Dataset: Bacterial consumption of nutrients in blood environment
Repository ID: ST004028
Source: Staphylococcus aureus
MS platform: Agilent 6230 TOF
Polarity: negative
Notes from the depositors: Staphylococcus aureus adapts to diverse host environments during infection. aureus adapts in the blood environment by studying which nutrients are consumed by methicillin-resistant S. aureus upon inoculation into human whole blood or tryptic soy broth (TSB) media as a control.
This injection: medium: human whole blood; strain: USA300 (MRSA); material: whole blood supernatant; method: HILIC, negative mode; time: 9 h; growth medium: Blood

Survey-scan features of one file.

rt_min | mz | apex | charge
0.17 | 242.091 | 8.0e3 | -
0.20 | 203.050 | 6.9e3 | -
0.22 | 214.922 | 1.0e4 | -
0.24 | 309.151 | 9.1e3 | -
0.27 | 329.150 | 6.0e3 | -
0.29 | 283.134 | 9.0e3 | -
0.30 | 133.944 | 2.4e4 | -
0.32 | 323.160 | 9.2e3 | -
0.32 | 271.074 | 7.0e3 | -
0.37 | 427.085 | 6.7e3 | -
0.37 | 329.155 | 5.9e3 | -
0.39 | 1038.009 | 7.9e3 | -
0.40 | 309.986 | 9.5e3 | -
0.40 | 201.040 | 9.1e3 | -
0.40 | 201.094 | 6.5e3 | -
0.40 | 337.177 | 6.0e3 | -
0.42 | 218.965 | 1.1e4 | -
0.45 | 161.039 | 9.1e3 | -
0.45 | 195.030 | 6.4e3 | -
0.45 | 460.327 | 6.4e3 | -
0.45 | 301.071 | 6.1e3 | -
0.45 | 499.141 | 6.1e3 | -
0.45 | 295.916 | 5.9e3 | -
0.47 | 204.974 | 9.8e3 | -
0.50 | 443.086 | 6.0e3 | -
0.50 | 271.070 | 5.8e3 | -
0.52 | 133.941 | 2.2e4 | -
0.52 | 267.117 | 1.3e4 | -
0.52 | 485.133 | 6.3e3 | -
0.52 | 217.041 | 6.0e3 | -
0.52 | 398.148 | 5.9e3 | -
0.52 | 384.148 | 5.8e3 | -
0.55 | 175.042 | 9.3e3 | -
0.55 | 429.080 | 8.0e3 | -
0.57 | 283.134 | 8.1e3 | -
0.57 | 427.090 | 6.8e3 | -
0.57 | 171.058 | 6.3e3 | -
0.59 | 270.903 | 8.9e3 | -
0.59 | 236.955 | 6.8e3 | -
0.59 | 179.903 | 6.1e3 | -
0.62 | 215.025 | 1.1e4 | -
0.62 | 238.891 | 9.1e3 | -
0.62 | 61.438 | 6.6e3 | -
0.64 | 133.921 | 1.7e4 | -
0.64 | 323.163 | 7.3e3 | -
0.65 | 213.957 | 8.5e3 | -
0.65 | 286.923 | 7.6e3 | -
0.67 | 180.031 | 5.9e3 | -
0.70 | 751.563 | 1.4e4 | 1
0.72 | 498.926 | 3.0e4 | -
0.72 | 399.947 | 2.9e4 | -
0.72 | 401.945 | 2.1e4 | -
0.72 | 353.090 | 1.7e4 | -
0.72 | 1124.003 | 1.3e4 | -
0.72 | 535.179 | 1.3e4 | -
0.72 | 468.055 | 1.3e4 | -
0.72 | 523.151 | 9.8e3 | -
0.72 | 536.170 | 8.8e3 | -
0.72 | 470.052 | 7.2e3 | -
0.74 | 201.018 | 3.1e4 | -
0.74 | 266.887 | 2.9e4 | -
0.74 | 218.996 | 2.9e4 | -
0.74 | 190.992 | 2.9e4 | -
0.74 | 455.054 | 2.8e4 | -
0.74 | 373.939 | 2.1e4 | -
0.74 | 246.003 | 2.0e4 | -
0.74 | 310.837 | 2.0e4 | -
0.74 | 448.107 | 2.0e4 | -
0.74 | 348.955 | 2.0e4 | -
0.74 | 264.888 | 2.0e4 | -
0.74 | 344.978 | 1.9e4 | -
0.74 | 247.038 | 1.9e4 | -
0.74 | 606.999 | 1.8e4 | -
0.74 | 286.931 | 1.8e4 | -
0.74 | 508.154 | 1.7e4 | -
0.74 | 812.039 | 1.6e4 | -
0.74 | 208.976 | 1.5e4 | -
0.74 | 462.089 | 1.5e4 | 1
0.74 | 261.009 | 1.5e4 | -
0.74 | 562.211 | 1.4e4 | -
0.74 | 516.169 | 1.4e4 | -
0.74 | 226.017 | 1.2e4 | -
0.74 | 402.012 | 1.2e4 | -
0.74 | 450.079 | 1.1e4 | -
0.74 | 206.997 | 1.1e4 | -
0.74 | 534.177 | 1.1e4 | -
0.74 | 633.322 | 1.0e4 | -
0.74 | 816.995 | 1.0e4 | -
0.74 | 275.019 | 1.0e4 | -
0.74 | 454.962 | 9.7e3 | -
0.74 | 532.170 | 9.4e3 | -
0.74 | 434.086 | 9.0e3 | -
0.74 | 622.975 | 8.7e3 | -
0.74 | 471.033 | 8.2e3 | -
0.74 | 309.164 | 8.2e3 | -
0.74 | 301.110 | 8.2e3 | -
0.74 | 832.970 | 7.5e3 | -
0.74 | 841.994 | 7.4e3 | -
0.74 | 420.075 | 6.6e3 | -
0.74 | 832.082 | 6.2e3 | -
0.74 | 563.205 | 5.9e3 | -
0.75 | 427.213 | 2.8e4 | 1
0.75 | 378.032 | 2.7e4 | 1
0.75 | 57.976 | 2.5e4 | -
0.75 | 503.282 | 2.4e4 | -
0.75 | 79.957 | 2.2e4 | -
0.75 | 440.018 | 1.7e4 | -
0.75 | 471.241 | 1.7e4 | -
0.75 | 491.277 | 1.6e4 | -
0.75 | 479.282 | 1.5e4 | -
0.75 | 433.061 | 1.5e4 | -
0.75 | 807.082 | 1.4e4 | -
0.75 | 284.988 | 1.4e4 | -
0.75 | 293.177 | 1.3e4 | -
0.75 | 489.267 | 1.1e4 | -
0.75 | 270.747 | 1.1e4 | -
0.75 | 631.994 | 1.0e4 | -
0.75 | 312.835 | 1.0e4 | -
0.75 | 308.839 | 9.8e3 | -
0.75 | 837.037 | 8.6e3 | -
0.75 | 465.004 | 8.0e3 | -
0.75 | 406.063 | 5.9e3 | -
0.77 | 371.184 | 2.2e4 | -
0.77 | 276.001 | 1.2e4 | -
0.77 | 232.008 | 1.1e4 | -
0.77 | 413.199 | 1.1e4 | -
0.77 | 557.187 | 8.0e3 | -
0.77 | 401.198 | 8.0e3 | -
0.77 | 481.292 | 7.0e3 | -
0.77 | 361.990 | 6.6e3 | -
0.77 | 224.518 | 6.2e3 | -
0.79 | 346.972 | 1.9e4 | -
0.79 | 547.181 | 1.5e4 | 1
0.79 | 345.971 | 1.2e4 | -
0.79 | 700.282 | 1.2e4 | -
0.79 | 529.258 | 1.2e4 | 1
0.79 | 722.265 | 9.1e3 | -
0.79 | 445.894 | 8.5e3 | -
0.79 | 383.151 | 8.2e3 | -
0.79 | 200.813 | 8.0e3 | -
0.79 | 444.072 | 7.9e3 | -
0.79 | 441.011 | 7.9e3 | -
0.79 | 193.087 | 7.2e3 | -
0.79 | 546.309 | 5.8e3 | -
0.80 | 341.033 | 2.7e4 | -
0.80 | 1021.607 | 1.1e4 | -
0.80 | 316.039 | 1.0e4 | -
0.80 | 443.898 | 6.9e3 | -
0.82 | 497.299 | 1.1e4 | -
0.82 | 534.247 | 9.5e3 | -
0.82 | 1038.005 | 8.9e3 | -
0.82 | 441.088 | 8.2e3 | -
0.82 | 278.947 | 7.0e3 | -
0.82 | 522.317 | 6.3e3 | -
0.84 | 180.887 | 2.8e4 | -
0.84 | 143.911 | 2.4e4 | -
0.84 | 210.959 | 2.2e4 | -
0.84 | 252.883 | 2.2e4 | -
0.84 | 301.766 | 1.6e4 | -
0.84 | 781.401 | 1.3e4 | 1
0.84 | 236.887 | 1.2e4 | -
0.84 | 779.401 | 1.2e4 | -
0.84 | 267.850 | 1.2e4 | -
0.84 | 265.853 | 1.1e4 | -
0.84 | 241.909 | 1.1e4 | -
0.84 | 283.921 | 1.1e4 | -
0.84 | 617.442 | 1.1e4 | -
0.84 | 192.916 | 1.1e4 | -
0.84 | 243.909 | 1.0e4 | -
0.84 | 154.971 | 9.2e3 | -
0.84 | 255.875 | 9.1e3 | -
0.84 | 251.056 | 8.9e3 | -
0.84 | 615.445 | 8.9e3 | -
0.84 | 303.763 | 8.7e3 | -
0.84 | 177.900 | 8.5e3 | -
0.84 | 174.900 | 7.8e3 | -
0.84 | 299.769 | 7.5e3 | -
0.84 | 314.852 | 7.2e3 | -
0.84 | 383.142 | 7.1e3 | -
0.84 | 285.923 | 6.7e3 | -
0.84 | 415.071 | 6.3e3 | -
0.84 | 221.899 | 6.0e3 | -
0.84 | 80.212 | 6.0e3 | -
0.85 | 141.915 | 2.5e4 | -
0.85 | 384.065 | 2.3e4 | -
0.85 | 250.737 | 2.0e4 | -
0.85 | 218.788 | 1.8e4 | -
0.85 | 414.074 | 1.3e4 | -
0.85 | 412.079 | 1.2e4 | -
0.85 | 194.912 | 1.1e4 | -
0.85 | 289.701 | 1.1e4 | -
0.85 | 329.656 | 1.0e4 | -
0.85 | 342.032 | 1.0e4 | -
0.85 | 179.898 | 8.4e3 | -
0.85 | 534.171 | 8.4e3 | -
0.85 | 303.679 | 7.1e3 | -
0.87 | 285.706 | 3.2e4 | -
0.87 | 287.703 | 2.8e4 | -
0.87 | 213.014 | 2.8e4 | -
0.87 | 246.989 | 2.3e4 | -
0.87 | 252.734 | 1.5e4 | -
0.87 | 349.998 | 1.4e4 | -
0.87 | 94.924 | 1.3e4 | -
0.87 | 283.709 | 1.3e4 | -
0.87 | 226.760 | 1.1e4 | -
0.87 | 216.791 | 1.1e4 | -
0.87 | 248.740 | 1.0e4 | -
0.87 | 331.653 | 9.8e3 | -
0.87 | 248.036 | 8.6e3 | -
0.87 | 340.023 | 7.9e3 | -
0.87 | 238.992 | 7.7e3 | -
0.87 | 294.687 | 6.9e3 | -
0.87 | 301.681 | 6.2e3 | -
0.87 | 304.911 | 6.0e3 | -
0.87 | 738.257 | 5.9e3 | -
0.89 | 382.068 | 2.1e4 | -
0.89 | 498.094 | 2.1e4 | -
0.89 | 400.013 | 2.0e4 | -
0.89 | 245.752 | 1.9e4 | -
0.89 | 476.139 | 1.1e4 | -
0.89 | 312.841 | 1.0e4 | -
0.89 | 394.048 | 7.8e3 | -
0.89 | 270.743 | 7.8e3 | -
0.89 | 138.884 | 6.4e3 | -
0.89 | 500.912 | 5.9e3 | -
0.90 | 377.022 | 9.9e3 | -
0.90 | 198.814 | 8.4e3 | -
0.90 | 302.923 | 8.2e3 | -
0.90 | 260.939 | 7.8e3 | -
0.90 | 316.716 | 5.8e3 | -
0.92 | 116.954 | 9.0e3 | -
0.92 | 314.723 | 8.3e3 | -
0.92 | 173.841 | 7.2e3 | -
0.94 | 675.198 | 1.2e4 | -
0.94 | 925.292 | 9.7e3 | -
0.95 | 779.474 | 3.2e4 | -
0.95 | 755.472 | 1.9e4 | -
0.95 | 800.244 | 1.4e4 | 1
0.97 | 551.458 | 3.1e4 | -
0.97 | 603.424 | 3.1e4 | -
0.97 | 555.289 | 3.1e4 | -
0.97 | 587.430 | 3.0e4 | -
0.97 | 585.420 | 3.0e4 | -
0.97 | 257.941 | 3.0e4 | -
0.97 | 209.807 | 2.9e4 | -
0.97 | 699.408 | 2.9e4 | -
0.97 | 697.395 | 2.8e4 | -
0.97 | 627.427 | 2.8e4 | -
0.97 | 725.425 | 2.7e4 | -
0.97 | 648.377 | 2.4e4 | -
0.97 | 207.810 | 2.4e4 | -
0.97 | 317.137 | 2.4e4 | -
0.97 | 643.365 | 2.3e4 | -
0.97 | 689.395 | 2.2e4 | -
0.97 | 695.388 | 2.1e4 | -
0.97 | 211.802 | 1.7e4 | -
0.97 | 667.374 | 1.7e4 | -
0.99 | 627.355 | 3.0e4 | -
0.99 | 133.951 | 3.0e4 | -
0.99 | 537.278 | 3.0e4 | -
0.99 | 569.286 | 3.0e4 | -
0.99 | 563.423 | 3.0e4 | -
0.99 | 635.378 | 2.9e4 | -
0.99 | 523.425 | 2.9e4 | -
0.99 | 425.240 | 2.6e4 | -
0.99 | 571.429 | 2.4e4 | -
0.99 | 251.061 | 2.1e4 | -
0.99 | 691.408 | 2.0e4 | -
0.99 | 581.312 | 2.0e4 | -
0.99 | 534.269 | 1.7e4 | -
1.00 | 194.933 | 3.1e4 | -
1.00 | 641.392 | 2.8e4 | -
1.00 | 208.785 | 2.4e4 | -
1.00 | 200.958 | 2.2e4 | -
1.00 | 238.885 | 2.2e4 | -
1.00 | 419.166 | 1.9e4 | -
1.02 | 257.939 | 3.2e4 | -
1.02 | 542.266 | 1.5e4 | -
1.04 | 249.965 | 1.3e4 | -
1.04 | 235.990 | 1.2e4 | -
1.05 | 294.073 | 2.4e4 | -
1.05 | 609.417 | 1.6e4 | -
1.07 | 264.056 | 2.8e4 | -
1.07 | 287.703 | 1.8e4 | -
1.09 | 220.769 | 3.1e4 | -
1.09 | 509.356 | 2.9e4 | -
1.09 | 521.410 | 2.5e4 | -
1.09 | 457.223 | 2.3e4 | -
1.09 | 189.072 | 2.3e4 | -
1.09 | 157.045 | 2.3e4 | -
1.09 | 339.078 | 1.6e4 | -
1.09 | 567.296 | 1.6e4 | -
1.09 | 299.147 | 1.3e4 | -
1.10 | 351.094 | 2.3e4 | -
1.10 | 385.218 | 2.2e4 | -
1.10 | 337.233 | 2.2e4 | -
1.10 | 337.104 | 2.0e4 | -
1.10 | 271.079 | 2.0e4 | -
1.10 | 613.451 | 1.5e4 | -
1.10 | 403.138 | 1.4e4 | -
1.10 | 226.761 | 1.3e4 | -
1.12 | 151.037 | 2.5e4 | -
1.12 | 264.740 | 2.3e4 | -
1.12 | 234.034 | 2.3e4 | -
1.12 | 101.023 | 2.2e4 | -
1.12 | 99.006 | 2.0e4 | -
1.12 | 239.071 | 1.6e4 | -
1.14 | 139.014 | 2.8e4 | -
1.14 | 253.140 | 2.7e4 | -
1.14 | 332.149 | 2.4e4 | -
1.14 | 270.736 | 2.1e4 | -
1.14 | 57.034 | 1.5e4 | -
1.15 | 442.988 | 9.5e3 | -
1.17 | 484.282 | 3.2e4 | -
1.17 | 172.095 | 2.4e4 | -
1.17 | 250.977 | 1.4e4 | -
1.17 | 432.985 | 1.3e4 | -
1.17 | 144.060 | 1.1e4 | -
1.17 | 430.989 | 9.5e3 | -
1.19 | 198.806 | 2.9e4 | -
1.19 | 270.952 | 2.8e4 | -
1.19 | 272.945 | 2.8e4 | -
1.19 | 164.834 | 2.5e4 | -
1.19 | 210.054 | 2.0e4 | -
1.19 | 150.011 | 1.8e4 | -
1.19 | 71.013 | 1.4e4 | -
1.19 | 438.116 | 1.3e4 | -
1.19 | 80.205 | 9.3e3 | -
1.19 | 559.468 | 9.2e3 | -
1.20 | 171.021 | 2.4e4 | -
1.20 | 424.161 | 2.2e4 | -
1.20 | 196.809 | 2.1e4 | -
1.20 | 251.861 | 2.1e4 | -
1.20 | 249.864 | 2.1e4 | -
1.20 | 213.888 | 1.3e4 | -
1.20 | 225.889 | 1.3e4 | -
1.20 | 434.135 | 1.2e4 | -
1.20 | 200.803 | 1.2e4 | -
1.20 | 367.205 | 1.1e4 | -
1.20 | 203.797 | 1.1e4 | -
1.20 | 259.814 | 9.3e3 | -
1.20 | 167.835 | 9.2e3 | -
1.22 | 243.971 | 2.5e4 | -
1.22 | 152.016 | 1.7e4 | -
1.22 | 496.304 | 1.5e4 | -
1.22 | 309.070 | 1.3e4 | -
1.24 | 219.027 | 3.2e4 | -
1.24 | 369.079 | 2.3e4 | -
1.24 | 302.025 | 2.1e4 | -
1.24 | 257.817 | 2.0e4 | -
1.24 | 476.159 | 1.8e4 | -
1.24 | 255.822 | 1.1e4 | -
1.24 | 432.132 | 1.1e4 | -
1.24 | 385.070 | 1.0e4 | -
1.24 | 357.115 | 9.5e3 | -
1.24 | 425.137 | 6.6e3 | -
1.25 | 182.033 | 3.0e4 | -
1.25 | 310.090 | 3.0e4 | -
1.25 | 178.045 | 3.0e4 | -
1.25 | 487.211 | 2.1e4 | -
1.25 | 326.085 | 2.1e4 | -
1.25 | 313.160 | 2.0e4 | -
1.25 | 214.067 | 1.9e4 | -
1.25 | 378.156 | 1.9e4 | -
1.25 | 491.166 | 1.7e4 | -
1.25 | 501.207 | 1.7e4 | -
1.25 | 327.180 | 1.7e4 | -
1.25 | 241.113 | 1.5e4 | -
1.25 | 266.076 | 1.4e4 | -
1.25 | 355.084 | 1.3e4 | -
1.25 | 403.111 | 1.1e4 | -
1.25 | 500.217 | 1.1e4 | -
1.25 | 199.016 | 8.8e3 | -
1.25 | 116.956 | 7.4e3 | -
1.25 | 338.104 | 7.1e3 | -
1.27 | 234.050 | 3.0e4 | -
1.27 | 138.970 | 2.8e4 | -
1.27 | 383.219 | 2.7e4 | -
1.27 | 345.106 | 1.7e4 | -
1.27 | 291.054 | 1.4e4 | -
1.27 | 118.054 | 1.2e4 | -
1.27 | 385.216 | 1.2e4 | -
1.27 | 641.310 | 1.1e4 | -
1.27 | 359.136 | 1.1e4 | -
1.27 | 154.029 | 9.4e3 | -
1.27 | 477.155 | 8.0e3 | -
1.27 | 341.190 | 6.7e3 | -
1.29 | 194.045 | 2.2e4 | -
1.29 | 503.205 | 1.6e4 | -
1.29 | 115.919 | 1.5e4 | -
1.29 | 457.214 | 1.4e4 | -
1.29 | 517.215 | 1.3e4 | -
1.29 | 489.208 | 1.3e4 | -
1.29 | 1065.930 | 1.0e4 | -
1.29 | 142.928 | 1.0e4 | -
1.29 | 413.979 | 9.7e3 | -
1.29 | 540.099 | 8.9e3 | -
1.29 | 389.154 | 8.7e3 | -
1.29 | 539.219 | 8.4e3 | -
1.29 | 521.198 | 7.7e3 | -
